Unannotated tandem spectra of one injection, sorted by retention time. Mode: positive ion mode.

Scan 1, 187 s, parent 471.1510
mass|intensity
85.030|233
133.030|154
138.067|142
149.060|213
155.075|134
165.055|134
167.068|300
177.055|509
207.063|936
221.084|174
223.060|257
229.086|197
245.119|205
301.097|205
303.038|209
325.100|150
339.119|166
367.146|134
369.093|178
383.131|197
469.200|194
471.154|999

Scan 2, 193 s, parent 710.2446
mass|intensity
125.061|118
147.027|103
153.055|874
177.055|241
207.064|190
213.052|152
256.051|103
293.077|212
295.093|120
322.085|100
323.091|114
325.103|112
336.088|103
337.114|125
353.107|214
355.118|107
468.129|667
469.139|105
500.153|674
501.163|225
530.164|999
531.173|203

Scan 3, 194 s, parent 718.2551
mass|intensity
137.061|305
147.044|132
149.062|257
151.037|230
167.070|112
177.054|278
191.073|831
205.087|137
207.064|319
209.080|676
210.082|116
223.042|123
325.103|130
327.123|125
329.142|134
355.122|350
356.117|127
385.128|121
387.144|999
388.143|291
417.149|198
635.192|191

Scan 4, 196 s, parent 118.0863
mass|intensity
107.498|118
118.085|999

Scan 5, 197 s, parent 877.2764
mass|intensity
127.040|22
175.040|152
177.052|26
203.189|22
206.966|23
207.065|999
208.070|101
209.072|36
333.103|42
351.111|47
369.116|210
370.122|70
421.122|26
859.275|25
873.253|37
873.312|20
874.241|25
875.304|22

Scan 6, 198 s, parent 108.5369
mass|intensity
82.996|62
86.008|95
87.004|999
94.992|92
95.014|81
96.009|788
98.013|70
105.014|230

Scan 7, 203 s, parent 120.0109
mass|intensity
78.984|236
96.996|572
102.011|54
115.007|132
120.011|999

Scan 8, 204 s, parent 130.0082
mass|intensity
78.997|999
86.017|490
97.009|622
106.995|245
111.970|377
113.963|471
115.019|603
120.026|377
122.018|547
125.002|434
130.012|698

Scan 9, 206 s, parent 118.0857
mass|intensity
108.013|87
118.086|999

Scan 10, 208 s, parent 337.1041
mass|intensity
82.078|39
119.083|29
153.019|126
154.013|32
158.998|61
161.060|83
185.012|46
191.147|29
203.025|29
207.065|60
219.015|28
225.028|34
256.011|38
287.089|225
288.085|85
293.086|29
294.920|55
317.119|55
318.962|35
326.085|93
335.082|112
337.106|999

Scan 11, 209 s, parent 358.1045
mass|intensity
80.968|90
117.986|104
124.989|98
143.004|157
153.021|294
158.995|185
161.062|263
176.941|92
203.022|118
205.034|90
215.020|126
219.018|277
245.237|118
287.033|98
287.092|764
317.079|126
325.113|190
326.081|585
330.113|115
335.089|999
343.049|131
356.116|126

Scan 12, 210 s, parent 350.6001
mass|intensity
98.977|82
161.014|109
177.007|69
186.032|55
201.055|70
203.025|131
205.062|71
221.055|54
245.037|58
251.067|49
263.057|156
272.063|408
281.069|399
290.073|49
295.102|53
296.074|53
315.079|999
324.089|126
325.107|311
326.109|96
330.084|86
337.103|150

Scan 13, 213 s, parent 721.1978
mass|intensity
119.050|21
143.074|34
147.045|22
175.037|243
177.054|55
190.161|27
207.065|999
208.068|143
305.089|26
327.115|27
337.103|24
339.146|27
522.217|24
522.975|24
586.912|22
615.124|31
627.209|25
695.302|25
717.377|53
718.327|24
718.385|40
721.198|27

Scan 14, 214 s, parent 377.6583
mass|intensity
153.072|11
193.033|14
240.112|11
243.079|13
260.112|15
267.087|12
289.126|13
298.112|24
333.650|18
336.651|25
339.655|19
349.159|14
355.163|12
360.157|11
362.652|57
363.152|11
367.112|14
368.654|134
369.154|41
369.652|13
371.172|15
377.658|999

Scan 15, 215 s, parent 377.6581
mass|intensity
176.067|14
253.112|13
272.771|12
278.067|11
286.109|13
292.111|12
308.906|11
328.885|12
339.148|23
339.652|15
340.157|16
340.655|11
348.661|18
354.151|25
354.654|36
360.147|29
362.655|54
363.155|41
363.659|25
368.652|135
369.153|44
377.659|999

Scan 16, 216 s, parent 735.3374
mass|intensity
155.078|217
164.042|145
207.068|297
313.051|198
353.076|198
377.662|999
378.159|755
378.663|172
397.438|183
518.042|225
593.685|160
664.270|153
680.334|206
690.329|320
692.344|423
693.359|164
708.329|496
711.345|240
716.372|206
720.332|526
721.347|210
735.332|686

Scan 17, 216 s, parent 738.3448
mass|intensity
118.155|57
177.054|48
201.050|49
262.039|46
305.078|64
309.141|45
325.107|90
337.112|49
342.177|81
355.115|62
362.078|56
494.179|46
533.137|45
552.686|46
607.213|45
692.348|50
703.325|49
708.340|112
710.356|86
720.325|101
736.363|176
738.344|999

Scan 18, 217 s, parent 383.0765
mass|intensity
95.053|49
105.034|999
154.061|65
163.046|82
177.050|51
193.081|49
203.059|47
217.045|102
219.174|61
231.073|55
241.028|65
259.076|51
283.092|77
329.101|47
332.888|51
343.980|69
354.206|47
355.097|51
361.043|57
362.073|49
375.153|49
383.076|294

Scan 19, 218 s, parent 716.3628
mass|intensity
185.091|112
191.153|109
207.066|286
208.066|229
249.070|126
272.127|172
287.058|115
325.107|169
331.100|140
351.110|117
355.124|163
367.085|129
418.161|126
447.051|112
454.278|155
542.597|112
563.182|129
601.329|129
698.357|137
713.211|117
714.373|218
716.361|999

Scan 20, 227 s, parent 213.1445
mass|intensity
82.027|93
83.020|66
125.988|109
139.074|78
142.987|169
143.994|114
149.113|57
157.011|78
162.008|107
168.061|40
169.067|71
170.965|59
173.035|43
179.138|45
181.057|57
186.227|33
200.054|81
213.147|999

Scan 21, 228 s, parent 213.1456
mass|intensity
84.959|35
118.976|29
120.983|49
125.988|35
130.929|43
142.984|137
143.995|45
161.032|84
162.005|170
167.948|41
172.965|145
181.103|65
187.039|43
190.057|66
198.031|37
200.952|47
213.145|999

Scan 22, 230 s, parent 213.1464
mass|intensity
84.960|80
118.000|95
125.989|248
129.976|98
133.993|139
143.994|277
150.068|142
167.016|128
170.994|95
172.920|95
181.048|102
181.972|87
184.931|95
187.035|91
190.009|117
191.060|117
191.944|80
192.037|98
193.062|77
198.063|106
203.940|120
213.147|999

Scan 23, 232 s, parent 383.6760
mass|intensity
136.075|14
222.067|11
231.128|10
239.108|13
250.096|11
299.144|10
313.135|27
320.652|10
341.178|13
354.679|11
360.681|15
361.178|19
361.680|14
368.661|30
369.172|32
369.680|34
370.184|13
374.671|119
375.174|70
375.674|14
376.685|22
383.677|999

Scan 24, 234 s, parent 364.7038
mass|intensity
86.095|999
133.008|93
136.077|318
157.106|95
188.110|83
195.111|80
205.112|93
211.145|80
260.164|75
290.106|80
308.172|80
316.187|75
323.137|80
327.198|78
330.390|75
334.149|78
337.205|73
340.176|80
345.668|90
346.678|85
359.889|78
363.176|145

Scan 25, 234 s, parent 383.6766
mass|intensity
130.063|12
136.077|11
194.118|9
212.099|10
216.058|10
226.095|9
239.114|11
304.126|13
325.153|10
326.166|9
327.136|10
341.674|14
360.673|20
368.671|22
369.174|16
369.681|14
374.671|117
375.174|40
375.675|23
376.178|12
376.664|9
383.677|999

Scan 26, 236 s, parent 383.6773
mass|intensity
115.058|18
129.023|20
130.063|43
177.107|17
194.101|17
208.068|19
227.948|22
246.117|18
252.048|19
261.145|18
278.114|27
286.115|17
314.132|17
318.128|20
337.117|17
368.670|33
369.175|26
374.669|158
375.182|23
377.190|18
377.694|18
383.679|999

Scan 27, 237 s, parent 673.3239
mass|intensity
131.079|436
157.102|317
171.113|325
177.054|247
181.104|267
182.105|238
197.132|300
207.061|271
211.144|288
227.110|197
233.133|201
283.168|267
325.215|913
338.107|288
393.245|234
447.291|354
448.294|234
465.295|300
466.300|485
533.237|999
534.241|641
655.307|226

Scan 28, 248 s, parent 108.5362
mass|intensity
87.003|34
89.503|77
96.009|101
97.512|62
98.513|999
98.991|57

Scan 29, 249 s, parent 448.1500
mass|intensity
98.977|228
155.002|158
177.047|158
179.018|148
189.010|366
201.007|262
201.053|183
206.075|158
219.015|218
237.029|168
272.068|193
279.037|272
282.029|178
283.083|153
303.117|223
306.106|223
396.155|999
397.142|317
417.652|317
426.155|277
426.661|430
427.181|331

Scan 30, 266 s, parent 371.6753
mass|intensity
183.072|22
207.115|12
243.054|12
256.123|13
275.115|14
285.142|22
316.162|13
317.086|12
326.663|20
327.653|65
327.687|14
328.152|28
330.110|14
335.659|19
336.170|23
340.658|38
349.180|17
349.662|117
350.165|60
362.665|17
363.172|17
371.677|999

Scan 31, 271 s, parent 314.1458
mass|intensity
105.039|79
149.060|759
160.045|82
177.004|99
190.954|82
194.991|108
200.081|91
224.100|130
226.031|74
248.898|71
257.030|85
268.918|76
271.948|71
277.225|76
282.090|102
285.057|102
292.131|283
294.920|91
294.938|79
305.143|82
309.865|79
314.147|999

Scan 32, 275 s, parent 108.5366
mass|intensity
78.000|379
87.004|999
90.898|291
96.008|480

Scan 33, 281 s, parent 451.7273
mass|intensity
206.074|42
213.060|29
270.126|31
273.154|29
290.134|56
292.902|30
304.333|26
310.152|40
315.663|26
335.289|37
355.695|32
382.283|26
385.173|29
388.678|26
392.898|41
395.184|32
404.850|25
407.035|29
432.738|25
437.712|34
438.238|39
451.725|999

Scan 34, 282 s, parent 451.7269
mass|intensity
130.066|115
164.154|40
170.063|40
239.039|41
266.137|34
271.105|42
274.138|40
275.138|39
352.670|62
377.853|35
381.180|47
386.141|32
402.701|378
403.206|130
403.693|41
429.210|62
432.696|44
437.734|72
438.184|49
438.233|50
441.690|80
451.728|999

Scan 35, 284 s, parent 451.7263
mass|intensity
149.062|38
185.078|28
248.081|31
258.194|28
259.102|41
269.168|29
296.081|28
302.873|30
306.893|30
322.149|27
345.900|29
346.163|27
350.657|44
361.887|31
366.864|28
402.697|91
403.193|31
417.946|34
431.976|29
437.726|41
438.229|64
451.726|999

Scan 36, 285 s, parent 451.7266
mass|intensity
130.068|88
139.109|44
177.097|53
239.102|44
253.119|51
289.118|44
296.943|44
315.954|50
329.667|68
334.903|53
345.667|72
366.861|71
367.013|44
368.878|49
370.875|71
371.147|47
384.686|47
389.200|66
438.227|81
449.686|47
449.830|50
451.725|999

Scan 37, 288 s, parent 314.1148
mass|intensity
95.012|201
149.058|917
159.118|126
162.990|169
169.063|173
171.076|142
189.071|126
195.111|126
201.125|161
207.084|244
208.083|185
214.080|130
214.099|134
217.047|142
230.090|130
282.094|999
283.100|134
291.096|134
293.194|161
294.101|248
295.912|205
301.107|138

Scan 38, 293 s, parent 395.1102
mass|intensity
213.039|53
266.949|69
275.052|56
311.934|83
338.111|53
343.093|88
346.120|53
348.994|61
352.020|59
352.922|67
353.849|64
356.961|64
365.002|75
365.070|96
366.063|56
367.851|72
371.150|67
377.325|59
377.904|61
387.107|77
393.116|77
395.115|999

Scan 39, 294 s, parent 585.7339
mass|intensity
130.062|89
140.999|36
320.048|35
328.904|46
339.065|39
355.967|35
382.065|48
437.847|38
449.678|43
455.666|38
478.698|36
483.680|78
492.298|39
493.696|36
499.265|38
507.492|36
514.725|44
521.704|41
532.316|38
537.227|48
563.525|38
585.730|999

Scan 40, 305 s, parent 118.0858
mass|intensity
90.529|120
118.085|999

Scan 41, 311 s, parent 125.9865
mass|intensity
84.960|999
85.961|109
102.969|109
109.065|48
123.045|87

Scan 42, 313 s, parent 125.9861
mass|intensity
84.959|999
91.023|141
102.971|255
112.976|88

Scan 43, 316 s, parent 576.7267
mass|intensity
130.066|84
245.143|125
318.075|67
337.106|131
349.137|76
356.133|61
377.161|74
382.155|94
395.839|90
401.727|65
430.132|65
432.832|80
465.016|65
484.706|63
516.949|80
520.210|65
537.206|196
541.241|67
543.485|82
545.734|114
555.970|74
576.727|999

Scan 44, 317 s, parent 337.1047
mass|intensity
99.990|73
140.868|59
148.967|62
163.029|57
171.117|85
208.080|52
216.109|73
221.105|73
233.094|57
237.110|71
243.098|187
256.091|104
276.902|54
292.325|57
306.900|54
308.907|80
309.096|62
312.909|57
316.885|59
322.916|71
334.141|59
337.104|999

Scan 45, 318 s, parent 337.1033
mass|intensity
109.100|55
147.047|82
158.010|150
178.083|65
195.114|68
215.022|60
220.093|71
229.087|74
234.092|76
236.050|71
239.139|65
242.070|79
243.075|87
280.112|60
287.908|76
288.090|63
290.891|82
294.918|186
308.901|60
309.016|96
331.900|65
337.105|999

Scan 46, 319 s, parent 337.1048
mass|intensity
84.960|40
176.024|40
190.951|62
191.051|57
196.983|44
203.095|59
210.976|51
243.096|66
276.790|62
286.035|62
294.919|114
306.987|40
308.883|49
308.907|44
309.151|42
309.989|42
312.924|110
314.918|83
318.890|40
321.895|61
329.085|61
337.105|999

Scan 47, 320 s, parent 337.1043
mass|intensity
210.854|65
229.054|45
231.064|52
253.052|52
260.910|83
262.913|67
263.084|45
275.052|47
278.889|85
294.049|47
294.915|50
295.268|79
298.095|50
298.902|45
307.908|65
308.906|112
312.936|137
313.929|63
327.084|50
330.935|77
335.190|99
337.105|999

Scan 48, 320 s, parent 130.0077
mass|intensity
79.000|999
80.989|571
88.951|571
97.003|856
118.009|642
118.045|690
122.017|738
127.008|595

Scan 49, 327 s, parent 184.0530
mass|intensity
113.962|160
123.152|96
128.950|61
131.977|70
133.982|98
136.956|61
141.955|63
142.049|66
150.018|77
152.031|75
155.074|84
156.091|75
159.969|188
161.036|424
163.964|110
164.965|75
170.042|999
172.969|202
175.211|61
177.983|169
179.045|199
182.050|263

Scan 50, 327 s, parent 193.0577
mass|intensity
87.046|99
97.986|80
113.966|80
115.031|86
124.035|102
129.067|80
133.040|215
143.016|74
146.032|93
146.961|99
151.829|109
152.029|112
152.086|74
161.035|999
169.019|99
170.041|890
170.212|112
170.791|86
179.045|272
182.052|218
184.051|192
187.061|86

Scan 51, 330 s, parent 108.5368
mass|intensity
87.004|999
95.010|248
96.007|200
100.062|83

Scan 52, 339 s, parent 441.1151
mass|intensity
203.180|50
221.033|45
229.105|74
276.958|52
305.803|48
339.227|69
344.404|67
347.241|48
393.405|48
394.883|48
395.018|52
397.048|54
399.093|56
404.468|56
407.964|58
411.046|67
416.889|76
417.654|45
425.852|50
426.042|74
426.098|108
441.110|999

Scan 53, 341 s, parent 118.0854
mass|intensity
78.985|66
118.084|999

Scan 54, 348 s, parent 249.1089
mass|intensity
151.076|71
157.049|64
166.113|77
174.985|67
191.943|61
206.983|74
207.049|54
207.079|64
212.961|155
214.077|74
216.030|50
216.953|67
220.933|87
233.118|91
235.056|74
246.253|67
249.107|999

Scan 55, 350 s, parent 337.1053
mass|intensity
97.101|65
144.084|67
163.013|79
166.047|59
170.161|83
188.976|59
211.074|77
235.047|59
276.907|92
281.910|70
289.901|54
290.912|92
294.918|103
305.096|65
308.094|112
310.072|266
311.074|61
312.387|59
312.900|63
312.931|115
331.224|56
337.105|999

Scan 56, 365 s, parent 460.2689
mass|intensity
95.051|31
119.085|999
120.089|90
135.078|136
136.085|82
153.039|27
172.027|28
226.955|37
241.012|27
255.961|28
270.984|27
281.136|141
282.142|29
295.116|41
360.866|31
372.022|30
385.660|29
415.212|538
416.216|128
417.220|32
451.988|27
460.272|415

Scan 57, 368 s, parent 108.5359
mass|intensity
86.007|71
87.004|120
97.513|86
98.512|999

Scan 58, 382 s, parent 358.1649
mass|intensity
130.995|70
170.993|63
177.010|91
191.037|65
217.039|60
220.928|78
228.058|103
249.219|73
255.918|78
271.003|60
288.931|103
291.918|68
293.052|86
297.044|65
299.107|60
302.884|78
306.899|65
311.066|101
320.863|65
330.883|78
332.399|60
358.161|999

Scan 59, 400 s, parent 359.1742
mass|intensity
149.012|41
156.038|101
210.966|27
220.935|56
228.064|30
235.042|28
237.059|72
263.920|26
273.908|33
283.230|32
290.895|56
300.991|30
323.906|32
326.917|38
332.891|39
337.204|46
340.878|38
347.898|26
352.888|26
356.915|27
357.025|31
359.173|999

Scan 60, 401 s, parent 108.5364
mass|intensity
86.006|304
87.004|434
95.013|376
96.009|999
105.013|753

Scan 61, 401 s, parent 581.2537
mass|intensity
167.016|64
300.905|71
319.917|58
337.105|78
355.129|62
366.875|80
395.167|78
398.827|60
416.851|58
446.863|71
466.855|69
467.475|62
469.464|58
470.258|62
496.867|60
503.096|64
509.117|60
509.314|62
553.846|67
558.497|62
571.031|60
581.257|999

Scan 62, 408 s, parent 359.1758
mass|intensity
83.021|91
149.013|113
159.036|80
177.001|69
187.175|77
197.015|66
217.039|69
221.019|132
249.930|83
271.926|130
278.134|69
293.058|88
302.875|75
308.911|69
310.889|94
316.075|72
326.003|72
327.128|72
335.133|88
335.861|97
337.208|91
359.173|999

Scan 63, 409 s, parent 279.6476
mass|intensity
84.959|267
93.071|207
109.085|198
131.000|362
142.122|215
161.996|224
166.067|198
181.032|233
182.880|276
183.910|250
184.073|999
198.955|224
210.971|190
211.959|474
213.925|396
240.097|913
241.109|215
242.115|250
254.959|388
256.946|190
258.075|276
276.941|207

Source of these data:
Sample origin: Citrus sinensis
Acquired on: maXis 4G
Study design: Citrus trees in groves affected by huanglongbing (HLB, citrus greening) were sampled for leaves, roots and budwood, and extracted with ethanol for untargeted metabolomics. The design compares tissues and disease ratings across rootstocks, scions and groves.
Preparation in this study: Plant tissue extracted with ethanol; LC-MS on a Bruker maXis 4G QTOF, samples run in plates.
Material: Budwood
Health: Sick
Genotype: rootstock: Sour Orange
Strain: Parson Brown
Hlb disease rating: 3.5
Title: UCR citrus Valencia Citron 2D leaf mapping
